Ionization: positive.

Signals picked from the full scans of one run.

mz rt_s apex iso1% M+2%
169.982 553 1.4e1 - -
258.248 554 3.0e1 - -
259.247 554 1.4e1 - -
236.940 556 1.1e1 - -
182.985 558 1.4e1 - -
139.990 559 2.4e1 - -
143.963 559 1.7e1 - -
169.981 559 1.7e1 - -
171.998 559 1.6e1 - -
159.961 559 1.0e1 - -
113.016 560 9.5e0 - -
141.960 561 4.7e1 - -
186.960 564 4.5e1 - -
111.519 565 1.6e1 - -
156.964 565 1.3e1 - -
100.508 567 2.4e1 - -
143.960 567 1.7e1 - -
141.959 568 3.6e1 - -
171.993 568 1.3e1 - -
143.966 569 1.5e1 - -
111.981 570 2.2e1 - -
158.002 570 1.4e1 - -
153.985 571 9.1e0 - -
115.965 571 2.2e1 - -
154.991 571 2.0e1 - -
186.963 572 4.2e1 - -
114.973 572 1.1e1 - -
184.987 572 2.2e1 - -
112.962 572 1.1e1 - -
145.932 573 9.1e0 - -
182.991 574 1.0e1 - -
154.989 576 1.8e1 - -
186.961 577 3.7e1 - -
139.992 577 2.1e1 - -
157.999 578 1.2e1 - -
241.884 579 1.7e1 - -
101.069 579 1.1e1 - -
111.520 580 1.7e1 - -
186.958 580 3.6e1 - -
169.977 581 2.0e1 - -
112.959 581 1.5e1 - -
112.515 582 1.2e1 - -
139.991 582 2.5e1 - -
171.995 582 1.1e1 - -
241.886 583 2.2e1 - -
143.958 583 1.8e1 - -
158.004 583 1.3e1 - -
169.982 583 1.2e1 - -
184.986 584 1.5e1 - -
140.994 584 1.0e1 - -
130.968 584 4.6e1 - -
115.964 585 2.8e1 - -
141.962 586 4.9e1 - -
169.977 586 1.7e1 - -
111.983 587 2.3e1 - -
153.985 588 1.0e1 - -
171.995 588 1.0e1 - -
100.012 589 1.0e1 - -
111.518 590 1.8e1 - -
143.964 590 1.5e1 - -
117.962 590 1.0e1 - -
113.017 592 1.4e1 - -
154.989 593 1.5e1 - -
186.959 593 4.4e1 - -
169.980 593 1.6e1 - -
112.518 593 1.2e1 - -
241.886 594 1.6e1 - -
140.995 594 1.0e1 - -
141.960 594 4.6e1 - -
183.080 594 2.7e1 - -
158.007 594 1.2e1 - -
101.068 594 1.0e1 - -
111.987 596 1.6e1 - -
243.888 596 9.1e0 - -
139.992 597 3.1e1 - -
159.963 597 1.4e1 - -
154.994 600 1.8e1 - -
140.996 600 1.8e1 - -
111.521 601 2.1e1 - -
241.889 601 1.3e1 - -
115.965 602 2.3e1 - -
145.929 603 1.1e1 - -
184.984 603 1.9e1 - -
113.014 603 1.0e1 - -
139.022 604 9.1e0 - -
112.514 604 1.0e1 - -
140.996 605 1.0e1 - -
446.259 607 2.1e1 - -
461.276 607 1.7e1 - -
158.005 607 1.1e1 - -
111.985 607 1.8e1 - -
169.981 608 1.1e1 - -
139.990 610 3.2e1 - -
143.960 610 2.0e1 - -
186.961 611 4.4e1 - -
346.296 611 3.8e1 - -
184.987 611 1.9e1 - -
115.968 611 1.8e1 - -
361.316 611 1.5e1 - -
135.117 612 1.0e1 - -
111.984 614 2.6e1 - -
165.988 614 1.1e1 - -
154.990 614 1.7e1 - -
184.984 615 1.8e1 - -
140.995 615 1.5e1 - -
169.980 615 1.4e1 - -
346.294 617 3.8e1 - -
360.310 617 4.9e1 - -
338.248 618 1.9e1 - -
571.240 619 2.5e1 - -
143.961 619 1.8e1 - -
391.314 619 1.8e1 - -
368.142 619 4.6e1 20 -
695.408 619 4.1e1 - -
498.307 619 3.8e1 - -
706.328 619 2.0e1 44 -
661.376 619 1.5e1 - -
112.959 619 1.1e1 - -
677.367 620 3.1e1 - -
358.149 620 1.5e1 - -
368.653 620 1.4e1 - -
113.015 620 1.3e1 - -
135.117 620 1.0e1 - -
335.261 621 4.6e1 - -
367.648 621 3.1e1 - -
184.988 621 1.7e1 - -
366.143 621 3.4e1 - -
779.291 621 1.3e1 - -
573.233 621 1.1e1 - -
140.997 623 1.3e1 - -
102.087 623 9.2e0 - -
390.319 623 4.7e1 - -
405.330 624 1.0e1 - -
404.336 624 4.9e1 - -
130.007 624 1.1e1 - -
186.961 625 4.6e1 - -
100.508 625 2.9e1 - -
425.279 626 1.9e1 - -
113.018 626 1.2e1 - -
110.018 627 2.8e1 - -
498.256 627 1.0e1 - -
540.307 629 2.3e1 - -
111.519 630 2.3e1 - -
617.248 630 1.5e1 - -
452.242 631 1.6e1 - -
337.231 631 1.1e1 - -
141.962 631 4.8e1 - -
143.959 632 1.8e1 - -
112.518 632 1.2e1 - -
145.930 632 1.1e1 - -
156.995 633 9.1e0 - -
130.967 633 3.8e1 - -
112.962 633 1.1e1 - -
111.985 634 1.8e1 - -
673.296 636 2.2e1 - -
728.275 636 1.4e1 - -
515.313 636 3.5e1 - -
733.284 636 2.6e1 - -
732.291 637 4.4e1 - -
497.302 637 4.3e1 - -
704.329 637 3.5e1 - -
368.144 637 2.7e1 67 -
569.233 637 2.2e1 - -
722.435 637 1.1e1 - -
659.357 637 3.1e1 - -
571.245 637 1.7e1 - -
471.075 637 1.5e1 - -
365.647 637 1.1e1 - -
366.643 637 1.1e1 - -
615.301 637 9.1e0 - -
617.265 638 1.9e1 - -
130.969 639 2.8e1 - -
595.277 639 2.3e1 - -
468.315 640 2.7e1 - -
115.966 640 2.5e1 - -
112.959 640 1.1e1 - -
304.293 641 1.3e1 - -
156.989 642 1.2e1 - -
113.015 643 1.2e1 - -
112.963 643 1.0e1 - -
412.207 644 1.5e1 - -
492.266 645 3.4e1 - -
540.302 645 3.0e1 - -
452.233 645 3.0e1 - -
141.963 646 4.6e1 - -
143.958 647 2.2e1 - -
101.073 647 1.2e1 - -
115.967 649 3.1e1 - -
128.952 650 3.9e1 - -
117.958 650 1.1e1 - -
113.014 651 1.5e1 - -
158.001 652 1.5e1 - -
110.018 653 3.0e1 - -
111.520 653 2.7e1 - -
241.882 653 1.9e1 - -
112.520 653 1.1e1 - -
159.966 653 1.0e1 - -
186.966 654 3.2e1 - -
140.997 654 1.7e1 - -
154.991 655 2.1e1 - -
